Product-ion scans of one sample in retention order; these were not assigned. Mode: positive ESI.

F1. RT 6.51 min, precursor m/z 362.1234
77.036|0.03 / 105.032|1.00 / 106.034|0.07 / 149.056|0.03 / 160.988|0.10 /
163.072|0.49 / 164.076|0.12 / 178.999|0.08 / 197.008|0.07 / 215.020|0.04

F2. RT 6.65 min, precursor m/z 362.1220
105.031|1.00 / 106.035|0.07 / 160.988|0.22 / 163.072|0.61 / 164.076|0.07 /
178.998|0.17 / 197.009|0.13 / 215.018|0.06 / 243.095|0.10

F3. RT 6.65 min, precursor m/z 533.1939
105.031|0.94 / 106.034|0.08 / 149.057|0.07 / 160.988|0.13 / 163.072|1.00 /
164.076|0.11 / 178.998|0.10 / 197.009|0.08 / 215.019|0.04 / 240.086|0.05 /
295.081|0.03 / 301.104|0.21 / 341.064|0.04 / 362.122|0.46 / 363.124|0.05 /
381.096|0.36 / 382.100|0.07 / 399.106|0.36 / 400.109|0.09 / 503.131|0.84 /
504.134|0.26 / 505.136|0.06 / 521.141|0.15 / 522.144|0.04

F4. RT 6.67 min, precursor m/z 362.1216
105.031|1.00 / 106.034|0.07 / 160.988|0.18 / 163.072|0.55 / 164.076|0.06 /
178.998|0.17 / 197.008|0.11 / 215.019|0.05 / 243.094|0.13

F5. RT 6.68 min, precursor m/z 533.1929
105.031|0.76 / 106.034|0.07 / 149.056|0.19 / 160.987|0.09 / 163.072|1.00 /
164.075|0.11 / 178.998|0.08 / 197.009|0.07 / 240.086|0.04 / 301.103|0.23 /
302.110|0.03 / 341.064|0.03 / 362.122|0.45 / 363.124|0.05 / 381.095|0.30 /
382.099|0.09 / 399.105|0.26 / 400.108|0.06 / 503.131|0.79 / 504.134|0.24 /
505.136|0.06 / 521.140|0.10 / 522.144|0.03 / 531.350|0.04

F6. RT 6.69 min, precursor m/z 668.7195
89.058|0.06 / 102.064|0.03 / 121.063|0.03 / 124.078|0.01 / 133.083|0.09 /
134.085|0.01 / 144.073|0.03 / 146.091|0.01 / 147.078|0.02 / 163.073|0.04 /
165.085|0.02 / 166.088|0.03 / 177.109|0.07 / 221.133|0.02 / 247.200|0.04 /
291.223|0.02 / 310.305|0.06 / 311.308|0.02 / 327.246|0.03 / 362.121|0.02 /
363.174|0.02 / 365.131|0.04 / 366.133|0.02 / 367.136|0.02 / 371.157|0.01 /
407.198|0.02 / 451.222|0.04 / 495.247|0.02 / 539.274|0.01 / 657.356|0.02 /
665.414|0.01 / 666.404|0.07 / 666.708|0.13 / 666.912|0.04 / 667.044|0.10 /
668.715|1.00

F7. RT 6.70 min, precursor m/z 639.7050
80.052|0.02 / 87.042|0.04 / 89.057|0.11 / 102.066|0.02 / 121.062|0.07 /
124.077|0.04 / 133.083|0.18 / 134.085|0.02 / 135.076|0.02 / 144.073|0.06 /
146.092|0.02 / 147.079|0.04 / 163.071|0.06 / 165.087|0.05 / 166.086|0.04 /
177.108|0.10 / 184.069|0.02 / 188.098|0.02 / 210.114|0.02 / 221.133|0.03 /
247.201|0.07 / 291.226|0.04 / 363.175|0.02 / 365.130|0.03 / 393.203|0.02 /
407.195|0.04 / 408.200|0.02 / 451.224|0.05 / 495.251|0.04 / 539.279|0.02 /
636.425|0.07 / 637.360|0.15 / 637.433|0.03 / 637.693|0.12 / 638.025|0.07 /
639.699|1.00

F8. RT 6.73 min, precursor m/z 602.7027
89.058|0.79 / 102.065|0.22 / 121.062|0.56 / 124.079|0.20 / 133.083|1.00 /
144.075|0.24 / 165.087|0.14 / 166.087|0.16 / 177.109|0.43 / 247.202|0.37 /
261.107|0.18 / 291.228|0.27 / 363.172|0.21 / 365.131|0.99 / 366.133|0.18 /
407.199|0.47 / 451.225|0.56 / 495.251|0.43 / 539.275|0.16 / 580.667|0.43 /
581.000|0.41 / 581.335|0.20 / 585.985|0.18 / 586.322|0.19 / 600.369|0.53 /
600.872|0.34

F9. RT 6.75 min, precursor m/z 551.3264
71.085|0.01 / 87.044|0.01 / 89.059|0.06 / 102.066|0.02 / 121.064|0.06 /
124.080|0.02 / 133.085|0.10 / 144.076|0.02 / 147.079|0.02 / 165.090|0.02 /
166.089|0.02 / 177.111|0.04 / 233.069|0.01 / 247.204|0.04 / 271.150|0.01 /
291.231|0.02 / 363.177|0.01 / 407.203|0.04 / 451.230|0.04 / 495.257|0.03 /
507.277|0.01 / 548.388|0.01 / 549.316|0.27 / 549.650|0.21 / 551.321|1.00

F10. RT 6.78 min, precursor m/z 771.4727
89.060|0.01 / 121.065|0.01 / 124.081|0.01 / 133.086|0.03 / 144.078|0.01 /
165.092|0.01 / 177.113|0.02 / 247.208|0.01 / 291.235|0.01 / 768.463|0.02 /
768.966|0.02 / 769.469|0.01 / 771.470|1.00

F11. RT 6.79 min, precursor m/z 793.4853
89.060|0.02 / 102.068|0.01 / 121.066|0.01 / 124.080|0.01 / 133.086|0.03 /
144.078|0.01 / 146.094|0.01 / 147.082|0.01 / 165.092|0.01 / 177.113|0.02 /
247.208|0.01 / 291.234|0.02 / 727.442|0.01 / 727.945|0.01 / 790.474|0.02 /
790.983|0.02 / 791.483|0.01 / 791.978|0.01 / 793.484|1.00

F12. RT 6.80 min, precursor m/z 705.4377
89.060|0.02 / 102.068|0.01 / 121.066|0.01 / 124.082|0.01 / 133.087|0.03 /
165.093|0.01 / 177.114|0.01 / 247.209|0.01 / 291.236|0.01 / 365.142|0.01 /
702.425|0.02 / 702.928|0.02 / 703.429|0.01 / 705.435|1.00

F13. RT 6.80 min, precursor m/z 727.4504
89.061|0.01 / 102.069|0.01 / 121.066|0.01 / 124.082|0.01 / 133.087|0.03 /
165.093|0.01 / 177.115|0.01 / 247.208|0.01 / 291.237|0.01 / 724.440|0.02 /
724.943|0.02 / 725.448|0.01 / 727.449|1.00

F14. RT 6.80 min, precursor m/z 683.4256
89.060|0.02 / 102.068|0.01 / 121.066|0.01 / 124.082|0.01 / 133.088|0.03 /
165.093|0.01 / 177.114|0.01 / 247.210|0.01 / 291.236|0.01 / 640.368|0.01 /
680.413|0.02 / 680.914|0.02 / 681.417|0.01 / 683.421|1.00

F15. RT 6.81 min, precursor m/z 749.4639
89.061|0.02 / 102.069|0.01 / 121.066|0.01 / 124.082|0.01 / 133.087|0.03 /
147.082|0.01 / 166.092|0.01 / 177.115|0.01 / 247.210|0.01 / 291.237|0.01 /
683.421|0.01 / 746.453|0.02 / 746.957|0.02 / 747.458|0.01 / 749.463|1.00

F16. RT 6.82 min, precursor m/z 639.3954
89.060|0.01 / 102.068|0.01 / 121.066|0.01 / 124.082|0.01 / 133.087|0.03 /
165.093|0.01 / 177.114|0.01 / 247.209|0.01 / 291.236|0.01 / 596.338|0.01 /
636.383|0.02 / 636.886|0.02 / 637.386|0.01 / 639.393|1.00

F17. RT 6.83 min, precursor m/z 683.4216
89.060|0.01 / 121.065|0.01 / 133.087|0.02 / 177.114|0.01 / 247.209|0.01 /
291.237|0.01 / 680.412|0.02 / 680.913|0.01 / 681.419|0.01 / 683.420|1.00

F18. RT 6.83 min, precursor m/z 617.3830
89.060|0.02 / 102.068|0.01 / 121.066|0.01 / 124.082|0.01 / 133.087|0.02 /
165.093|0.01 / 177.114|0.01 / 247.209|0.01 / 291.236|0.01 / 540.016|0.01 /
574.324|0.01 / 614.370|0.03 / 614.872|0.02 / 615.374|0.01 / 617.379|1.00

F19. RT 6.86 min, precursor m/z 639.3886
89.059|0.01 / 102.068|0.01 / 121.065|0.01 / 124.082|0.01 / 133.086|0.02 /
149.095|0.01 / 177.112|0.01 / 247.206|0.01 / 291.233|0.01 / 365.140|0.01 /
636.377|0.02 / 636.879|0.01 / 637.382|0.01 / 639.387|1.00

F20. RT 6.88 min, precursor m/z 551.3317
89.059|0.02 / 121.064|0.02 / 133.085|0.02 / 165.090|0.01 / 177.113|0.01 /
247.206|0.01 / 291.233|0.01 / 331.175|0.01 / 488.259|0.01 / 548.322|0.03 /
548.823|0.02 / 549.324|0.02 / 551.331|1.00

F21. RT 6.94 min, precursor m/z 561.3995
133.084|0.01 / 561.399|1.00

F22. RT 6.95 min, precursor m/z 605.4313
605.432|1.00

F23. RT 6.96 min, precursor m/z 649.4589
337.108|0.02 / 646.397|0.05 / 646.900|0.04 / 647.403|0.02 / 647.905|0.01 /
649.459|1.00

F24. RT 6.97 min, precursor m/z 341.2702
91.055|0.01 / 95.086|0.01 / 105.034|0.18 / 106.037|0.01 / 163.077|0.10 /
185.030|0.01 / 197.018|0.01 / 261.108|0.01 / 341.270|1.00

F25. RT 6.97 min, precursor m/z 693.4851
379.156|0.04 / 690.426|0.60 / 690.928|0.45 / 691.429|0.23 / 691.932|0.08 /
693.486|1.00

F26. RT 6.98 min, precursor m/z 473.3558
472.308|0.01 / 473.356|1.00

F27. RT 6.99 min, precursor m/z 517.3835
516.338|0.01 / 516.839|0.01 / 517.383|1.00

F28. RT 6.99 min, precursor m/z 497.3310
71.086|0.01 / 85.103|0.01 / 89.061|0.03 / 124.082|0.01 / 133.088|0.04 /
177.115|0.02 / 397.181|0.01 / 415.194|0.01 / 433.200|0.01 / 477.309|0.01 /
494.323|0.03 / 494.823|0.02 / 495.320|0.02 / 497.331|1.00

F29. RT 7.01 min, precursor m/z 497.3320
85.102|0.01 / 89.061|0.03 / 133.088|0.04 / 144.079|0.01 / 177.115|0.01 /
415.194|0.01 / 433.198|0.01 / 494.324|0.03 / 494.824|0.02 / 495.325|0.01 /
497.331|1.00

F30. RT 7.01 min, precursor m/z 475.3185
473.356|1.00 / 475.317|0.41

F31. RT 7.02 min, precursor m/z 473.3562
89.061|0.01 / 133.088|0.01 / 470.256|0.01 / 473.357|1.00

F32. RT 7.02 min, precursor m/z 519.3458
516.336|0.03 / 517.384|0.88 / 519.345|1.00

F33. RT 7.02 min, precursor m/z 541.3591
89.060|0.02 / 133.088|0.02 / 177.116|0.01 / 538.350|0.02 / 538.851|0.02 /
539.355|0.01 / 541.359|1.00

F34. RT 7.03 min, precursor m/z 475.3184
472.309|0.06 / 472.812|0.04 / 473.356|1.00 / 475.317|0.90

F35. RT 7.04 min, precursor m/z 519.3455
516.337|0.03 / 516.837|0.02 / 517.385|0.40 / 519.345|1.00

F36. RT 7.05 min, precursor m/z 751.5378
751.538|1.00

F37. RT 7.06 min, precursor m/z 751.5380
751.538|1.00

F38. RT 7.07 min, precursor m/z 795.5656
795.565|1.00

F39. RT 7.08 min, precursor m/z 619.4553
393.981|0.01 / 413.987|0.01 / 455.999|0.01 / 476.005|0.01 / 478.003|0.01 /
540.021|0.04 / 558.032|0.01 / 617.440|0.01 / 619.455|1.00

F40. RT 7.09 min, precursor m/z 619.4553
478.001|0.01 / 540.020|0.02 / 558.031|0.01 / 617.439|0.01 / 619.455|1.00

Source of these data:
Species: Homo sapiens
Acquired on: maXis
Preparation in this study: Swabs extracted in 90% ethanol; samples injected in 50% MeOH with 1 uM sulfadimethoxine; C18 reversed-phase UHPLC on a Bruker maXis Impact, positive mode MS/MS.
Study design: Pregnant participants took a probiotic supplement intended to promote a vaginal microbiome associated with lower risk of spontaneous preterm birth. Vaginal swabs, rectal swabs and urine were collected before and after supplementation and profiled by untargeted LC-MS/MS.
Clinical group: pregnant
Material: rectal swab
Method: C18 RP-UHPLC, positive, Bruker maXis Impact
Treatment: before probiotic supplement
Title: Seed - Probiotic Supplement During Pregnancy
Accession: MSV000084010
